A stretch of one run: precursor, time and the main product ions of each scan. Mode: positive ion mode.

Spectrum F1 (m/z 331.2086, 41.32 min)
{67.0627 0.01 | 98.9845 0.15 | 176.9894 0.02 | 178.8658 0.02 | 240.8662 0.03 | 258.8771 0.21 | 259.8777 0.01 | 268.2632 0.13 | 269.2667 0.86 | 270.2698 0.13 | 284.8559 0.06 | 302.8668 0.25 | 303.8683 0.02 | 331.2088 1.00}

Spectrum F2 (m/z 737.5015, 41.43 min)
{59.0499 0.05 | 90.9770 0.10 | 133.0865 0.02 | 151.0556 0.02 | 311.6790 0.02 | 373.2547 0.02 | 415.3904 0.02 | 443.8481 0.02 | 466.8527 0.02 | 578.3156 0.02 | 581.3588 0.02 | 626.0543 0.02 | 717.1017 0.02 | 737.5020 1.00}

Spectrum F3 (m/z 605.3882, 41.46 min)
{67.0139 0.01 | 81.9682 0.01 | 83.0863 0.01 | 90.9769 0.02 | 181.0387 0.01 | 535.6328 0.01 | 605.3880 1.00}

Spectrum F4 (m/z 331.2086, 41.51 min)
{98.9846 0.16 | 174.9924 0.01 | 176.9889 0.01 | 178.8661 0.01 | 222.8562 0.01 | 240.8662 0.05 | 258.8770 0.22 | 259.8783 0.02 | 268.2632 0.11 | 269.2667 0.84 | 270.2698 0.12 | 284.8564 0.07 | 285.8575 0.01 | 302.8668 0.24 | 303.8680 0.03 | 331.2088 1.00}

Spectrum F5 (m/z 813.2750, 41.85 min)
{59.0497 0.08 | 90.8712 0.04 | 90.9772 0.09 | 184.0736 0.18 | 262.8878 0.07 | 293.8818 0.04 | 294.8787 0.16 | 304.8794 0.05 | 305.8800 0.06 | 306.8766 0.52 | 312.8888 0.20 | 322.8889 0.19 | 323.8923 0.09 | 324.8872 1.00 | 354.8995 0.07 | 583.3937 0.08 | 662.2036 0.05 | 725.8949 0.05}

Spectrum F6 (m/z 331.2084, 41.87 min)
{98.9845 0.16 | 176.9889 0.01 | 178.8653 0.02 | 240.8662 0.04 | 258.8771 0.21 | 259.8771 0.02 | 268.2634 0.13 | 269.2667 0.78 | 270.2698 0.13 | 284.8562 0.07 | 285.8570 0.01 | 302.8668 0.26 | 303.8678 0.03 | 331.2088 1.00}

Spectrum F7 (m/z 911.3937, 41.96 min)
{69.0986 0.02 | 90.9769 0.03 | 95.8731 0.02 | 298.7701 0.02 | 328.6757 0.02 | 350.9872 0.09 | 567.2913 0.03 | 576.7952 0.10 | 577.2946 0.05 | 577.7938 0.04 | 578.2975 0.03 | 583.3964 1.00 | 584.4000 0.29 | 585.4020 0.08 | 884.7322 0.03}

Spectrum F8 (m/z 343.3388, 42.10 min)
{57.0706 0.06 | 61.0112 0.04 | 73.0475 0.09 | 75.0266 0.12 | 77.0423 0.13 | 79.0215 0.07 | 81.0703 0.05 | 91.0579 0.32 | 93.0371 0.34 | 95.0860 0.05 | 97.1015 0.05 | 105.0734 0.15 | 119.0890 0.06 | 208.8759 0.06 | 243.0841 0.07 | 270.8761 0.08 | 274.8717 0.07 | 282.2428 1.00 | 282.2783 0.10 | 283.2464 0.11 | 329.3215 0.05 | 333.2483 0.09}

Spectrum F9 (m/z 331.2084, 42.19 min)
{98.9845 0.17 | 176.9897 0.02 | 178.8657 0.02 | 240.8662 0.04 | 258.8769 0.20 | 259.8774 0.02 | 268.2631 0.13 | 269.2664 0.85 | 270.2695 0.13 | 284.8553 0.07 | 302.8665 0.25 | 303.8664 0.02 | 331.2086 1.00}

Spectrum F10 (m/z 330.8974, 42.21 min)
{98.9845 0.17 | 176.9887 0.01 | 178.8655 0.01 | 240.8666 0.03 | 257.8802 0.02 | 258.8769 0.19 | 259.8773 0.01 | 268.2632 0.15 | 269.2666 1.00 | 270.2697 0.10 | 284.8558 0.06 | 301.8697 0.02 | 302.8667 0.22 | 303.8667 0.01}

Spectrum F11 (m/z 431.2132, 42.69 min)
{67.0533 0.04 | 69.0689 0.05 | 81.0686 0.10 | 83.0842 0.06 | 95.0840 0.12 | 97.0632 0.05 | 97.0996 0.05 | 109.0993 0.09 | 121.0991 0.07 | 123.1148 0.06 | 135.1146 0.05 | 163.1095 0.05 | 205.0200 0.07 | 205.1953 0.05 | 271.2417 0.11 | 289.2526 0.10 | 353.1814 0.83 | 354.1847 0.11 | 371.1934 0.06 | 385.2077 1.00 | 386.2115 0.13 | 387.2249 0.09}

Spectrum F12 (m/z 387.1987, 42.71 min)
{57.0706 0.06 | 59.0500 0.06 | 59.0610 0.05 | 60.0815 0.05 | 69.0705 0.05 | 83.0860 0.04 | 90.9771 0.05 | 109.1014 0.04 | 149.0232 0.30 | 191.0321 0.06 | 212.9523 0.21 | 230.9636 0.05 | 247.0941 0.18 | 256.9417 0.21 | 263.0886 0.14 | 274.9527 1.00 | 275.9561 0.05 | 287.1463 0.76 | 288.1492 0.04 | 321.1410 0.08 | 355.1766 0.06 | 387.1979 0.42}

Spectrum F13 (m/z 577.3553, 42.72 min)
{57.0707 0.02 | 71.0862 0.02 | 80.9484 0.02 | 89.0606 0.02 | 90.9771 0.03 | 125.0886 0.01 | 184.0735 0.02 | 195.0994 0.02 | 250.9604 0.01 | 272.8741 0.06 | 300.8691 0.02 | 302.8687 0.03 | 315.0944 0.01 | 355.1822 0.02 | 385.2095 0.06 | 387.2039 0.02 | 409.2258 0.02 | 453.2542 0.02 | 487.3240 0.03 | 497.2807 0.07 | 577.3511 1.00}

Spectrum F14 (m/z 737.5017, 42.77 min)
{59.0499 0.04 | 83.0485 0.02 | 90.9772 0.04 | 168.0867 0.02 | 177.1868 0.02 | 202.1246 0.02 | 220.9643 0.02 | 733.9148 0.02 | 737.5021 1.00}

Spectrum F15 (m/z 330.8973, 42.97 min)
{98.9845 0.17 | 176.9890 0.01 | 178.8661 0.01 | 240.8662 0.03 | 257.8802 0.02 | 258.8771 0.17 | 268.2633 0.15 | 269.2666 1.00 | 270.2697 0.09 | 284.8559 0.06 | 301.8698 0.02 | 302.8667 0.23 | 303.8671 0.01}

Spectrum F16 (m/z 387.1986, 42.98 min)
{57.0707 0.07 | 59.0500 0.04 | 59.0612 0.05 | 60.0815 0.05 | 69.0707 0.06 | 90.9772 0.05 | 149.0233 0.26 | 191.0313 0.08 | 212.9522 0.21 | 230.9622 0.05 | 247.0938 0.17 | 256.9420 0.21 | 263.0890 0.16 | 274.9526 1.00 | 275.9564 0.05 | 278.1127 0.05 | 287.1462 0.86 | 288.1499 0.04 | 292.9638 0.05 | 321.1413 0.09 | 372.7607 0.05 | 387.1969 0.49}

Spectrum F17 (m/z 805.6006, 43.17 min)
{59.0498 0.11 | 77.9390 0.02 | 90.9771 0.04 | 163.0588 0.02 | 183.0978 0.02 | 383.3034 0.02 | 467.3452 0.02 | 526.1887 0.02 | 553.7903 0.02 | 805.6005 1.00}

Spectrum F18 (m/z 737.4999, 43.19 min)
{59.0498 0.07 | 67.0629 0.15 | 80.9484 0.02 | 90.9772 0.04 | 190.9107 0.02 | 737.5020 1.00}

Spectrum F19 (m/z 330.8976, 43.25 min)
{98.9845 0.15 | 176.9892 0.01 | 178.8661 0.01 | 240.8662 0.04 | 257.8802 0.02 | 258.8769 0.20 | 259.8768 0.01 | 268.2632 0.13 | 269.2666 1.00 | 270.2697 0.10 | 284.8560 0.07 | 301.8698 0.02 | 302.8667 0.23 | 303.8671 0.01}

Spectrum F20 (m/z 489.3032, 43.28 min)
{89.0598 0.01 | 90.9767 0.02 | 219.1734 0.01 | 270.8766 0.01 | 272.8719 0.01 | 315.0917 0.01 | 336.8022 0.03 | 338.7985 0.01 | 362.7793 0.02 | 364.7776 0.02 | 365.2003 0.01 | 366.7760 0.01 | 377.1860 0.01 | 409.2290 0.04 | 431.1761 0.01 | 489.2999 1.00}

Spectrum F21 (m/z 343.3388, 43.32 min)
{57.0707 0.05 | 73.0474 0.09 | 75.0266 0.14 | 77.0423 0.15 | 79.0215 0.07 | 81.0705 0.04 | 83.0863 0.05 | 91.0579 0.32 | 93.0371 0.39 | 95.0858 0.05 | 97.1016 0.06 | 105.0734 0.15 | 119.0887 0.06 | 133.1042 0.04 | 208.8763 0.07 | 243.0847 0.07 | 270.8759 0.09 | 274.8723 0.07 | 282.2429 1.00 | 282.2785 0.10 | 283.2464 0.09 | 333.2489 0.05}

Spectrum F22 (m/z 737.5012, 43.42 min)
{55.9217 0.02 | 58.9785 0.02 | 59.0499 0.03 | 90.9771 0.02 | 128.8752 0.02 | 314.3904 0.02 | 321.9481 0.02 | 356.8294 0.02 | 465.1278 0.02 | 486.4545 0.02 | 737.5024 1.00}

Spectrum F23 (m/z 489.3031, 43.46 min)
{71.0858 0.01 | 90.9768 0.02 | 208.8752 0.01 | 270.8744 0.01 | 272.8731 0.01 | 334.8035 0.02 | 336.8029 0.04 | 337.8047 0.01 | 338.8022 0.03 | 340.7969 0.03 | 341.7997 0.01 | 362.7816 0.03 | 363.7853 0.01 | 364.7788 0.02 | 366.7767 0.02 | 409.2295 0.04 | 489.3003 1.00}

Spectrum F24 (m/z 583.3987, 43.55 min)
{57.0346 0.01 | 59.0502 0.04 | 69.0704 0.01 | 71.0865 0.01 | 81.0707 0.01 | 87.0450 0.01 | 89.0605 0.04 | 90.9775 0.03 | 101.0606 0.15 | 174.1355 0.01 | 302.8673 0.01 | 575.0148 0.01 | 583.3994 1.00}

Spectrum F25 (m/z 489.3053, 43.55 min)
{57.0707 0.01 | 90.9772 0.02 | 208.8754 0.01 | 270.8766 0.02 | 272.8726 0.01 | 315.0970 0.01 | 334.8063 0.02 | 336.8036 0.06 | 338.8017 0.02 | 340.7984 0.02 | 352.7964 0.01 | 360.7846 0.01 | 362.7818 0.03 | 364.7794 0.02 | 366.7770 0.02 | 367.7800 0.01 | 373.1376 0.01 | 382.8022 0.01 | 409.2311 0.04 | 489.3024 1.00}

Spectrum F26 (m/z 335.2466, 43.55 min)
{57.0709 0.08 | 67.0632 0.05 | 71.0864 0.04 | 89.0606 0.09 | 95.0864 0.08 | 109.1020 0.05 | 121.1021 0.04 | 135.1173 0.15 | 153.1282 0.04 | 176.9386 0.08 | 182.8638 0.05 | 238.2175 0.30 | 244.8635 0.13 | 254.8825 0.06 | 262.8745 0.91 | 274.1943 0.45 | 288.8540 0.29 | 298.8727 0.10 | 303.1407 0.08 | 306.8646 1.00 | 307.8683 0.05 | 335.2507 0.07}

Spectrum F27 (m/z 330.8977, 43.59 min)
{98.9845 0.17 | 176.9886 0.01 | 178.8665 0.01 | 240.8662 0.03 | 257.8803 0.03 | 258.8769 0.20 | 259.8774 0.01 | 268.2632 0.15 | 269.2665 1.00 | 270.2697 0.09 | 284.8562 0.07 | 301.8707 0.02 | 302.8668 0.24 | 303.8664 0.01}

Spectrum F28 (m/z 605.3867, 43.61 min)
{65.0973 0.01 | 90.9769 0.05 | 358.8232 0.02 | 456.4752 0.01 | 605.3867 1.00}

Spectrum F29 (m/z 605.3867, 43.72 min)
{59.0497 0.03 | 71.0204 0.01 | 71.0859 0.01 | 72.9879 0.01 | 89.0598 0.02 | 90.9770 0.03 | 256.2629 0.01 | 272.8738 0.01 | 368.7734 0.02 | 525.3024 0.01 | 605.3871 1.00}

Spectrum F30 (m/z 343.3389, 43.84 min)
{57.0707 0.05 | 59.0319 0.04 | 73.0475 0.09 | 75.0267 0.14 | 77.0423 0.16 | 79.0216 0.06 | 81.0704 0.04 | 83.0860 0.04 | 91.0578 0.36 | 93.0370 0.40 | 97.1017 0.06 | 105.0734 0.15 | 119.0889 0.07 | 133.1041 0.04 | 208.8762 0.06 | 243.0839 0.06 | 270.8760 0.07 | 274.8723 0.06 | 282.2428 1.00 | 282.2782 0.11 | 283.2462 0.08 | 333.2485 0.05}

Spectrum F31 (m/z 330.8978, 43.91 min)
{98.9845 0.16 | 176.9890 0.02 | 178.8658 0.01 | 240.8661 0.04 | 257.8806 0.02 | 258.8771 0.18 | 268.2633 0.15 | 269.2667 1.00 | 270.2698 0.09 | 284.8560 0.07 | 301.8700 0.02 | 302.8669 0.21 | 303.8675 0.01}

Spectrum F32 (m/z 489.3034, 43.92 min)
{89.0600 0.01 | 90.9768 0.01 | 270.8758 0.01 | 272.8736 0.01 | 334.8082 0.01 | 336.8024 0.04 | 338.8000 0.01 | 340.7965 0.02 | 362.7819 0.03 | 364.7789 0.02 | 366.7750 0.01 | 409.2269 0.04 | 410.2277 0.01 | 489.3000 1.00}

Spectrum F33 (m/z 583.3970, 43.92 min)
{59.0499 0.04 | 66.9613 0.03 | 66.9652 0.06 | 89.0605 0.02 | 90.9771 0.02 | 101.0601 0.16 | 114.1167 0.01 | 140.9563 0.01 | 145.9807 0.01 | 337.8875 0.01 | 354.3236 0.01 | 512.9193 0.01 | 583.3969 1.00}

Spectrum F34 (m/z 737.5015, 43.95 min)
{54.0819 0.02 | 59.0499 0.03 | 89.0602 0.02 | 90.9772 0.04 | 120.9675 0.02 | 182.8926 0.02 | 411.1504 0.02 | 570.0891 0.02 | 728.2529 0.02 | 737.5017 1.00}

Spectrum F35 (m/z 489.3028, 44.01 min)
{159.0127 0.02 | 173.0276 0.02 | 176.9912 0.01 | 213.0098 0.01 | 234.9938 0.01 | 270.8756 0.01 | 272.8727 0.01 | 278.9839 0.01 | 334.8041 0.02 | 336.8021 0.04 | 337.8019 0.01 | 338.7988 0.01 | 340.7962 0.02 | 352.7932 0.01 | 360.7813 0.01 | 362.7809 0.04 | 364.7787 0.03 | 366.7758 0.02 | 409.2280 0.04 | 489.2998 1.00}

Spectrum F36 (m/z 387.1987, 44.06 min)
{57.0707 0.06 | 59.0499 0.05 | 59.0612 0.05 | 60.0815 0.05 | 66.9741 0.05 | 69.0705 0.04 | 90.9772 0.07 | 149.0232 0.28 | 191.0317 0.05 | 212.9523 0.20 | 230.9635 0.05 | 247.0938 0.18 | 256.9419 0.21 | 263.0893 0.13 | 274.9526 1.00 | 275.9568 0.05 | 278.1119 0.06 | 287.1464 0.71 | 292.9632 0.04 | 297.1672 0.04 | 321.1407 0.06 | 387.1969 0.41}

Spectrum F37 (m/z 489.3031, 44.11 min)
{57.0705 0.01 | 90.9770 0.01 | 176.9922 0.01 | 270.8766 0.02 | 272.8738 0.01 | 334.8036 0.02 | 336.8028 0.05 | 337.8031 0.01 | 338.8012 0.03 | 340.7959 0.02 | 352.7939 0.01 | 360.7836 0.01 | 362.7815 0.03 | 363.7820 0.01 | 364.7788 0.03 | 366.7761 0.02 | 383.2108 0.01 | 409.2288 0.05 | 431.1793 0.01 | 445.2708 0.01 | 489.3005 1.00}

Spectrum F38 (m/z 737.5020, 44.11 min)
{59.0498 0.03 | 80.9486 0.02 | 92.9248 0.02 | 133.0845 0.02 | 198.0920 0.02 | 675.2444 0.02 | 737.5025 1.00}

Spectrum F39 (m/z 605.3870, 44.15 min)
{57.0705 0.01 | 59.0499 0.02 | 80.9481 0.02 | 90.9769 0.03 | 238.2067 0.01 | 276.7306 0.01 | 605.3870 1.00}

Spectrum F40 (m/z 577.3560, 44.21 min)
{55.0180 0.02 | 59.0499 0.02 | 67.0244 0.16 | 90.9770 0.09 | 91.0580 0.02 | 217.9668 0.02 | 272.8727 0.03 | 300.8686 0.03 | 345.1886 0.03 | 434.8060 0.02 | 458.9541 0.02 | 487.3188 0.03 | 497.2823 0.08 | 505.3342 0.03 | 577.3525 1.00}

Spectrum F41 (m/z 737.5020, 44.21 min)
{52.9345 0.02 | 59.0499 0.02 | 90.9773 0.08 | 248.8914 0.02 | 342.0527 0.02 | 360.7184 0.02 | 426.7402 0.02 | 737.5015 1.00}

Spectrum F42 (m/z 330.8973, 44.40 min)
{98.9845 0.18 | 176.9892 0.01 | 178.8658 0.02 | 240.8661 0.04 | 257.8801 0.02 | 258.8771 0.20 | 268.2633 0.15 | 269.2666 1.00 | 270.2697 0.09 | 284.8559 0.07 | 301.8696 0.02 | 302.8669 0.24 | 303.8681 0.01}

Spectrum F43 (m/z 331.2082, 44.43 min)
{98.9845 0.18 | 176.9893 0.01 | 178.8661 0.02 | 240.8661 0.04 | 258.8770 0.24 | 259.8770 0.02 | 268.2632 0.14 | 269.2667 0.86 | 270.2696 0.12 | 284.8559 0.07 | 302.8668 0.30 | 303.8670 0.03 | 331.2087 1.00}

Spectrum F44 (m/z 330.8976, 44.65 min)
{98.9845 0.16 | 176.9885 0.01 | 178.8656 0.01 | 240.8665 0.03 | 257.8810 0.02 | 258.8770 0.18 | 268.2632 0.14 | 269.2665 1.00 | 270.2694 0.09 | 284.8559 0.05 | 301.8700 0.02 | 302.8666 0.22 | 303.8675 0.01}

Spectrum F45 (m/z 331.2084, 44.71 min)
{67.0601 0.02 | 98.9845 0.17 | 174.9921 0.01 | 176.9896 0.02 | 178.8662 0.02 | 240.8664 0.04 | 258.8769 0.21 | 259.8770 0.02 | 268.2632 0.13 | 269.2665 0.86 | 270.2696 0.12 | 284.8557 0.07 | 302.8667 0.25 | 303.8669 0.03 | 331.2086 1.00}

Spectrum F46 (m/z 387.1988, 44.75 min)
{57.0707 0.08 | 59.0500 0.05 | 59.0612 0.06 | 60.0816 0.07 | 69.0705 0.04 | 90.9773 0.05 | 149.0233 0.25 | 191.0318 0.07 | 212.9524 0.21 | 230.9633 0.05 | 247.0938 0.17 | 256.9424 0.16 | 263.0888 0.14 | 274.9527 1.00 | 275.9558 0.05 | 278.1129 0.04 | 287.1463 0.76 | 292.9639 0.05 | 297.1678 0.05 | 321.1418 0.08 | 372.7620 0.05 | 387.1968 0.45}

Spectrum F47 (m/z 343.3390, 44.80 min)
{57.0707 0.07 | 66.8926 0.05 | 71.0862 0.05 | 73.0474 0.09 | 75.0267 0.12 | 77.0423 0.17 | 79.0216 0.07 | 91.0579 0.33 | 93.0371 0.37 | 95.0860 0.05 | 97.1015 0.07 | 105.0734 0.15 | 111.1173 0.05 | 119.0890 0.07 | 208.8764 0.07 | 243.0840 0.06 | 270.8761 0.09 | 274.8720 0.08 | 282.2429 1.00 | 282.2780 0.10 | 283.2469 0.08 | 333.2479 0.07}

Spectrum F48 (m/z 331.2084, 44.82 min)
{98.9846 0.19 | 176.9893 0.01 | 178.8655 0.02 | 240.8663 0.04 | 258.8771 0.25 | 259.8781 0.02 | 268.2632 0.13 | 269.2667 0.82 | 270.2698 0.12 | 284.8561 0.08 | 302.8669 0.28 | 303.8672 0.02 | 331.2088 1.00}

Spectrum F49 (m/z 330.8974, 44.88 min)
{98.9845 0.17 | 176.9887 0.01 | 178.8656 0.01 | 240.8661 0.04 | 257.8795 0.02 | 258.8771 0.19 | 259.8779 0.01 | 268.2634 0.15 | 269.2666 1.00 | 270.2699 0.10 | 284.8561 0.05 | 301.8695 0.02 | 302.8669 0.25 | 303.8677 0.01}

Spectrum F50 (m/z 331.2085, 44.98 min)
{67.0636 0.02 | 98.9845 0.15 | 176.9896 0.01 | 178.8660 0.01 | 222.8557 0.01 | 240.8663 0.03 | 258.8770 0.19 | 259.8776 0.01 | 268.2633 0.12 | 269.2666 0.80 | 270.2698 0.12 | 284.8560 0.06 | 302.8668 0.25 | 303.8675 0.03 | 331.2087 1.00}

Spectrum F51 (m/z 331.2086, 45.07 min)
{98.9846 0.18 | 176.9891 0.02 | 178.8664 0.02 | 240.8660 0.04 | 258.8773 0.22 | 259.8764 0.02 | 268.2633 0.13 | 269.2668 0.88 | 270.2700 0.12 | 284.8562 0.07 | 285.8568 0.01 | 302.8670 0.26 | 303.8672 0.03 | 331.2089 1.00}

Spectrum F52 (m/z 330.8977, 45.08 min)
{98.9846 0.18 | 176.9892 0.01 | 178.8663 0.01 | 240.8661 0.03 | 257.8803 0.02 | 258.8770 0.18 | 259.8770 0.01 | 268.2634 0.14 | 269.2667 1.00 | 270.2699 0.09 | 284.8559 0.05 | 301.8694 0.02 | 302.8669 0.20}

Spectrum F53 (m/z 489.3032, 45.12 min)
{57.0705 0.01 | 90.9768 0.02 | 270.8747 0.02 | 272.8722 0.01 | 334.8067 0.03 | 336.8036 0.04 | 337.8040 0.01 | 338.7991 0.02 | 340.7971 0.02 | 341.7987 0.01 | 352.7945 0.01 | 360.7837 0.01 | 362.7808 0.03 | 364.7769 0.02 | 366.7754 0.02 | 373.1378 0.01 | 377.1870 0.01 | 409.2291 0.04 | 410.2312 0.01 | 431.1812 0.01 | 489.3000 1.00}

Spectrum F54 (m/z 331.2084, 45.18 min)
{67.0626 0.02 | 98.9846 0.16 | 176.9894 0.01 | 178.8664 0.01 | 240.8669 0.04 | 258.8770 0.20 | 259.8775 0.02 | 268.2634 0.13 | 269.2666 0.92 | 270.2697 0.11 | 284.8556 0.06 | 302.8668 0.25 | 303.8675 0.02 | 331.2087 1.00}

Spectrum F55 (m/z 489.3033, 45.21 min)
{57.0706 0.01 | 69.0704 0.01 | 90.9768 0.02 | 270.8765 0.01 | 272.8739 0.01 | 334.8053 0.01 | 336.8039 0.05 | 338.8004 0.02 | 340.7967 0.02 | 352.7939 0.01 | 360.7837 0.01 | 362.7809 0.03 | 364.7795 0.03 | 365.2008 0.01 | 366.7766 0.02 | 409.2298 0.05 | 429.2815 0.01 | 489.3008 1.00}

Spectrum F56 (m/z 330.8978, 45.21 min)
{98.9846 0.17 | 176.9892 0.01 | 240.8667 0.03 | 257.8804 0.02 | 258.8770 0.19 | 259.8778 0.01 | 268.2633 0.15 | 269.2667 1.00 | 270.2697 0.10 | 284.8560 0.06 | 301.8698 0.02 | 302.8668 0.23 | 303.8670 0.01}

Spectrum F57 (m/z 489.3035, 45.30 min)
{90.9768 0.02 | 270.8761 0.02 | 272.8721 0.02 | 334.8031 0.02 | 336.8018 0.04 | 338.7997 0.01 | 340.7965 0.02 | 360.7880 0.01 | 362.7816 0.03 | 364.7783 0.02 | 366.7756 0.03 | 409.2282 0.04 | 429.2830 0.01 | 431.1774 0.01 | 489.3005 1.00}

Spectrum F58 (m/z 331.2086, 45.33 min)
{67.0628 0.01 | 85.0890 0.01 | 98.9846 0.16 | 176.9892 0.01 | 178.8661 0.02 | 240.8663 0.04 | 258.8771 0.24 | 259.8777 0.02 | 268.2633 0.12 | 269.2667 0.84 | 270.2701 0.12 | 284.8560 0.07 | 285.8567 0.01 | 302.8669 0.26 | 303.8675 0.03 | 331.2088 1.00}

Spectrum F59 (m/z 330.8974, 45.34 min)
{98.9845 0.15 | 176.9893 0.01 | 178.8661 0.01 | 240.8668 0.04 | 257.8802 0.02 | 258.8772 0.19 | 268.2634 0.14 | 269.2667 1.00 | 270.2698 0.10 | 284.8561 0.06 | 301.8704 0.02 | 302.8669 0.24 | 303.8675 0.01}

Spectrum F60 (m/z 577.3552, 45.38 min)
{59.0497 0.02 | 66.9934 0.10 | 90.9771 0.03 | 91.0574 0.02 | 107.0712 0.01 | 160.0255 0.02 | 174.9686 0.01 | 203.2080 0.02 | 231.1990 0.02 | 272.8717 0.03 | 497.2763 0.07 | 547.0075 0.02 | 577.3527 1.00}

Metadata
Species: Bathymodiolus gladius
Instrument: Q Exactive
Preparation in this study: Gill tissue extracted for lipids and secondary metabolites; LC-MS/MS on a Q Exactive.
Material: gill tissue
Title: Bathymodiolus comp
Keywords: metabolomics
